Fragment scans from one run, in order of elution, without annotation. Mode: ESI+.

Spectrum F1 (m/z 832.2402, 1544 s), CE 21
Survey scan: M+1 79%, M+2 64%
118.922:42 149.045:67 175.856:38 221.085:105 239.096:73 267.012:46 281.052:59 285.009:58 299.062:170 355.070:586 359.028:65 415.036:74 429.088:94 627.978:41 832.240:999

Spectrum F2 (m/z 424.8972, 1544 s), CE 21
57.951:155 72.001:152 124.894:152 158.964:309 202.078:999 203.084:189 363.792:156

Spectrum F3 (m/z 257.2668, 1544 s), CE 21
106.006:53 138.038:53 167.895:52 202.077:409 211.797:55 257.267:999

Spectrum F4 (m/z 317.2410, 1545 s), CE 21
102.128:508 202.077:999 205.160:185 299.163:216

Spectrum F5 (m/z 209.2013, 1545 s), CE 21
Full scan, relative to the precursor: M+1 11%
71.099:19 74.039:19 149.023:29 202.078:125 203.081:28 209.201:999

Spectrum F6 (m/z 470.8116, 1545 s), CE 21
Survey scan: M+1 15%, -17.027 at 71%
60.912:146 202.078:999 203.086:160 212.909:164 294.132:163 363.789:339 391.887:145

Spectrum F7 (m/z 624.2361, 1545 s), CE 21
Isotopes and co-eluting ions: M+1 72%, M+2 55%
186.999:153 191.931:156 202.078:999 203.085:256 208.878:165 221.085:453 225.042:194 244.801:140 369.122:261 427.682:173 624.236:593

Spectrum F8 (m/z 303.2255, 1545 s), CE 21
50.975:127 101.118:120 102.128:368 116.898:136 143.813:137 160.895:133 171.049:140 179.969:133 202.078:999 225.900:128 250.110:118 276.817:135

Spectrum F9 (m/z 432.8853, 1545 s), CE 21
74.068:149 98.984:403 115.891:167 202.078:999 210.951:190 225.748:165 278.997:167 303.127:175 314.774:150 342.255:151 414.675:162 432.887:247

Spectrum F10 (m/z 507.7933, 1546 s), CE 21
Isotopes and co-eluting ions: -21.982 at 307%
57.921:124 58.028:120 93.929:127 163.011:127 183.950:145 202.078:999 203.085:218 241.149:129 242.801:123 330.845:159

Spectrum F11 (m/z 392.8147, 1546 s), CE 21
71.086:326 83.919:148 110.098:150 141.867:144 147.822:163 149.023:671 150.027:220 202.078:999 203.086:158 209.067:147 248.915:184 290.963:175 302.821:197 308.971:227 320.828:160 341.791:160 354.933:153 392.820:204

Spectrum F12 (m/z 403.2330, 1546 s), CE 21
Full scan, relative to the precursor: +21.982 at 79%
66.710:201 83.814:176 96.756:165 109.762:170 130.014:176 202.078:999

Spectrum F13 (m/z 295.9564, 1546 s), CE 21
55.074:123 76.955:147 90.977:744 105.084:165 122.106:142 124.897:146 125.108:327 185.840:147 198.072:140 202.078:999 207.186:947 295.956:294

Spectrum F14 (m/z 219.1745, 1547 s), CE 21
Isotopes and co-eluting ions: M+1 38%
86.913:56 219.174:999

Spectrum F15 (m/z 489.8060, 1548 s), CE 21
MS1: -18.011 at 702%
203.085:999 229.840:195 234.909:179 379.115:174 416.445:189

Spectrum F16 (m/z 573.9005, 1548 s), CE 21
76.991:791 137.853:904 351.191:999 476.671:869

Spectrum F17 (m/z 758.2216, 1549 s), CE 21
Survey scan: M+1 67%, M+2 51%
144.944:22 149.045:60 151.999:33 167.055:51 203.086:169 221.084:62 225.043:57 239.095:70 273.862:24 281.051:104 285.010:26 299.062:375 355.071:108 359.029:158 415.037:120 429.090:151 503.108:125 758.221:999

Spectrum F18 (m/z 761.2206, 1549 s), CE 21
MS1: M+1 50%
184.073:481 295.853:75 300.062:103 317.334:68 360.030:104 361.026:75 475.235:77 586.340:71 761.222:999

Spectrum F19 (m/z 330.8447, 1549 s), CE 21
104.069:215 155.837:161 203.085:999 288.999:178 330.845:485

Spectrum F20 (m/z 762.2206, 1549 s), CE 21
87.077:126 94.912:124 143.984:136 184.074:311 264.804:133 435.184:158 553.573:134 605.691:154 645.540:141 739.543:134 762.220:999

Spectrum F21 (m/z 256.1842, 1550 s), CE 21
125.848:16 128.920:15 146.194:14 159.123:14 176.066:18 188.908:18 194.009:103 256.184:999

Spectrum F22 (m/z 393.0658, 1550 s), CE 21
57.070:128 57.944:122 93.979:116 149.024:286 197.845:138 203.086:904 248.914:140 274.825:174 308.972:196 320.830:217 393.065:999

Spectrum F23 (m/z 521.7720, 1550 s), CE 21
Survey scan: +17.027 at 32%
87.905:510 116.899:451 178.001:472 248.276:543 276.275:448 330.844:999 521.773:920

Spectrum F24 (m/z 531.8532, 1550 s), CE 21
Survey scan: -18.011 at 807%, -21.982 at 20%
117.934:760 205.990:784 211.021:759 214.961:999 296.727:788 365.117:857 386.924:822 404.215:831

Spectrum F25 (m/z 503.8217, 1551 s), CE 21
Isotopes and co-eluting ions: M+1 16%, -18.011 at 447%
86.880:146 203.086:999 213.202:161 310.210:169 381.663:159

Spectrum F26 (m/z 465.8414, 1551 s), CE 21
84.937:138 124.879:127 203.086:822 316.797:552 406.792:999 424.802:503 425.387:129 461.957:128

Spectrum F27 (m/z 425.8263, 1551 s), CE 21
50.066:157 135.141:174 139.132:169 203.086:999 210.055:160 250.173:178 318.792:652 352.901:165 363.791:269

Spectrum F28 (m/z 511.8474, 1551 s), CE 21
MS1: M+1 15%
255.805:814 353.658:965 389.212:972 411.083:999

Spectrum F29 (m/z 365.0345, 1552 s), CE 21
128.835:147 131.090:155 135.096:151 157.026:175 203.085:999 248.915:319 258.310:154 365.034:445

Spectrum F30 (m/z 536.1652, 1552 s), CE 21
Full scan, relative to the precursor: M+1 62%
191.180:164 203.085:995 211.816:172 268.945:178 299.062:414 415.037:298 456.101:189 487.867:174 503.108:244 536.165:999

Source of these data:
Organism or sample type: Homo sapiens; human cytomegalovirus
Mass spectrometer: Thermo Orbitrap Exploris 240
Sample: treatment: HCMV infection with vehicle (water); strain: primary human foreskin fibroblasts (HFF); time: 72 hours post infection; method: positive mode, reversed phase C18; material: cultured primary fibroblast cells; dna synthesis inhibtor: H20 Time
Dataset: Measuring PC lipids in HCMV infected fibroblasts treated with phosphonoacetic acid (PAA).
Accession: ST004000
